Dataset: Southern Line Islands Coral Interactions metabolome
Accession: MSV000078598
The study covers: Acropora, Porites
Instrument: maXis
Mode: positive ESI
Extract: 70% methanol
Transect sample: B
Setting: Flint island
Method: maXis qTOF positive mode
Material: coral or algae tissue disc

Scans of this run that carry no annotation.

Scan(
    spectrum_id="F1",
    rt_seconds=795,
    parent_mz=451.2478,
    ms2={121.099: 77, 141.983: 55, 184.074: 72, 208.038: 57, 232.919: 57, 235.125: 75, 246.176: 58, 250.943: 58, 251.129: 73, 262.180: 60, 263.170: 65, 291.878: 67, 293.080: 72, 294.895: 58, 295.118: 82, 295.159: 57, 304.995: 55, 311.115: 62, 312.863: 52, 323.216: 68, 334.870: 58, 337.136: 60, 338.892: 57, 347.180: 100, 355.844: 72, 360.878: 65, 371.151: 60, 372.810: 70, 374.179: 87, 394.851: 57, 445.811: 63, 448.298: 53, 449.188: 57, 449.247: 85, 449.284: 68, 449.323: 62}
)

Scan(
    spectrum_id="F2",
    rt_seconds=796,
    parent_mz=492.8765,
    ms2={90.978: 32, 115.081: 30, 117.093: 28, 122.921: 26, 123.113: 26, 136.927: 28, 173.123: 30, 214.920: 39, 220.929: 100, 221.932: 26, 222.939: 28, 223.031: 39, 224.979: 24, 232.931: 33, 234.119: 27, 247.169: 30, 251.143: 27, 252.938: 24, 263.166: 35, 286.034: 26, 288.919: 29, 319.219: 37, 336.794: 30, 346.677: 33, 352.819: 25, 354.319: 32, 381.221: 39, 391.860: 26, 398.448: 28, 402.842: 31, 406.783: 26, 445.259: 28, 464.384: 32, 473.192: 30, 481.252: 39, 490.449: 26}
)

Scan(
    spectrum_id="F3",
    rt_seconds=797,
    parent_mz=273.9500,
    ms2={97.065: 15, 112.920: 15, 112.996: 10, 121.103: 17, 127.889: 11, 128.960: 12, 130.934: 16, 139.008: 12, 139.029: 15, 140.918: 60, 140.979: 5, 143.972: 17, 150.910: 17, 158.899: 15, 158.928: 100, 158.948: 21, 169.940: 14, 170.924: 14, 174.895: 8, 175.006: 14, 176.941: 14, 179.042: 13, 186.924: 18, 188.914: 20, 191.921: 10, 194.949: 10, 204.932: 27, 212.856: 12, 214.919: 22, 219.039: 16, 219.089: 15, 227.041: 7, 227.089: 12, 232.927: 16, 235.064: 18, 244.912: 19}
)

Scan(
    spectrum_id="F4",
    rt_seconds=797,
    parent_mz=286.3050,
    ms2={103.055: 44, 106.087: 35, 107.084: 43, 109.104: 45, 111.012: 34, 118.916: 42, 126.970: 34, 132.888: 85, 136.933: 100, 138.134: 42, 139.003: 33, 140.052: 47, 145.087: 33, 145.116: 48, 154.947: 36, 158.924: 42, 165.087: 39, 170.941: 36, 173.045: 33, 174.871: 37, 175.006: 46, 176.938: 42, 177.116: 49, 187.935: 55, 198.122: 41, 202.939: 40, 206.879: 41, 214.876: 46, 215.057: 34, 216.941: 35, 218.957: 58, 226.016: 38, 237.104: 37, 238.119: 46, 242.092: 37, 243.139: 34}
)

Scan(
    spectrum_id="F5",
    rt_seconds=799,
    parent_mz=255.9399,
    ms2={96.929: 36, 98.972: 29, 119.018: 23, 121.100: 23, 139.003: 21, 139.048: 15, 140.917: 100, 141.014: 21, 148.946: 28, 151.109: 24, 155.969: 27, 157.025: 17, 158.930: 81, 160.927: 21, 167.923: 31, 168.028: 25, 171.102: 18, 172.114: 28, 174.917: 22, 176.938: 22, 183.013: 21, 183.083: 28, 185.938: 21, 186.920: 44, 189.004: 18, 189.946: 30, 192.907: 26, 196.939: 27, 197.951: 27, 208.885: 34, 209.063: 23, 212.143: 20, 222.158: 14, 230.926: 30, 231.087: 32, 248.871: 19}
)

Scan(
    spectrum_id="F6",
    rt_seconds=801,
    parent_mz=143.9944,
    ms2={100.074: 46, 100.928: 22, 103.953: 50, 121.966: 100, 123.962: 26, 131.962: 41, 132.103: 21}
)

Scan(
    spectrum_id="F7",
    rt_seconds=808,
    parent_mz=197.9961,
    ms2={94.897: 31, 96.942: 66, 106.989: 30, 113.965: 23, 116.929: 23, 116.978: 70, 120.956: 67, 122.944: 27, 123.080: 35, 133.955: 32, 135.951: 28, 138.962: 77, 138.998: 33, 139.957: 33, 140.950: 39, 143.941: 42, 155.885: 39, 156.962: 100, 158.973: 39, 174.978: 39, 175.971: 34, 195.907: 27}
)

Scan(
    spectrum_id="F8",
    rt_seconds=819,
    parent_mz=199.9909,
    ms2={101.957: 22, 106.991: 38, 107.117: 13, 115.982: 34, 120.951: 60, 122.949: 69, 122.969: 10, 124.997: 32, 128.951: 43, 131.975: 35, 135.937: 31, 138.961: 39, 139.995: 15, 140.959: 61, 144.972: 27, 148.944: 32, 150.935: 28, 153.977: 26, 156.964: 84, 158.970: 100, 168.925: 42, 168.969: 39, 170.049: 55, 170.078: 35, 172.971: 40, 173.110: 37, 174.975: 37, 175.968: 29, 176.980: 33, 184.832: 6, 188.105: 33}
)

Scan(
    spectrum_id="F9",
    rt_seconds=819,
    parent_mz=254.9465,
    ms2={98.964: 41, 101.949: 36, 107.084: 37, 117.926: 23, 123.119: 43, 131.965: 28, 141.945: 33, 146.884: 21, 154.932: 24, 158.901: 44, 165.922: 41, 166.967: 32, 167.037: 25, 168.922: 42, 174.988: 37, 177.906: 38, 182.916: 26, 183.913: 100, 186.931: 50, 189.955: 38, 198.926: 92, 201.931: 41, 208.989: 32, 216.939: 24, 225.042: 44, 234.951: 23, 235.950: 32, 236.948: 12}
)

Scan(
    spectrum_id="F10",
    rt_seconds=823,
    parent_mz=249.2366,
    ms2={124.079: 18, 130.965: 40, 135.056: 100, 136.068: 29, 140.971: 29, 144.919: 30, 145.975: 35, 153.049: 53, 173.128: 32, 177.919: 41, 180.950: 35, 182.940: 10, 184.970: 43, 185.927: 40, 190.940: 35, 192.923: 31, 196.918: 27, 201.950: 34, 203.940: 36, 204.930: 36, 206.947: 34, 207.939: 46, 208.939: 30, 226.953: 25, 230.925: 39, 242.044: 28}
)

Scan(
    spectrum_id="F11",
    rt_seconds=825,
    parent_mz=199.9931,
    ms2={96.937: 51, 101.948: 29, 106.991: 35, 115.956: 38, 116.976: 32, 120.953: 100, 122.949: 61, 124.923: 20, 138.960: 77, 140.958: 67, 145.051: 42, 150.954: 30, 152.954: 36, 156.964: 36, 156.973: 62, 157.962: 39, 158.006: 22, 158.969: 77, 159.089: 27, 159.149: 10, 174.972: 84, 176.975: 34, 177.986: 29, 192.995: 33}
)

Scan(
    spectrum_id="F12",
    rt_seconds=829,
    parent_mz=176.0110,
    ms2={97.968: 38, 107.082: 38, 113.934: 54, 115.041: 52, 116.934: 50, 120.955: 49, 131.078: 41, 138.960: 100, 139.948: 43, 150.964: 26, 151.991: 29, 152.930: 36, 156.963: 67}
)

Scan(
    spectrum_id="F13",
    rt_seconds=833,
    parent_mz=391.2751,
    ms2={80.953: 28, 149.019: 100, 187.093: 5, 240.938: 52, 295.862: 40, 329.062: 26, 331.863: 30, 341.228: 39, 347.110: 23, 349.825: 41, 372.896: 39}
)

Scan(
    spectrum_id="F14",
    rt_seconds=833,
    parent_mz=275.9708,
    ms2={113.963: 54, 116.931: 34, 116.964: 42, 134.906: 32, 134.943: 39, 136.922: 40, 138.958: 44, 148.999: 52, 152.956: 42, 153.950: 26, 156.928: 35, 158.919: 52, 162.938: 34, 163.908: 58, 165.900: 70, 171.913: 68, 173.131: 33, 178.916: 56, 179.844: 43, 182.940: 56, 183.912: 41, 196.888: 47, 198.928: 100, 199.930: 40, 200.930: 41, 201.922: 28, 203.929: 51, 216.941: 53, 231.913: 52, 234.952: 88, 235.946: 37, 237.883: 40, 237.968: 37, 249.128: 43, 253.831: 30, 264.805: 37}
)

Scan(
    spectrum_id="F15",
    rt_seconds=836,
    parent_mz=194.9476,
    ms2={96.937: 37, 101.938: 38, 119.070: 34, 136.943: 39, 138.950: 69, 140.915: 28, 156.967: 38, 156.973: 100, 173.897: 46, 174.972: 23, 185.044: 30, 187.936: 23, 192.987: 38}
)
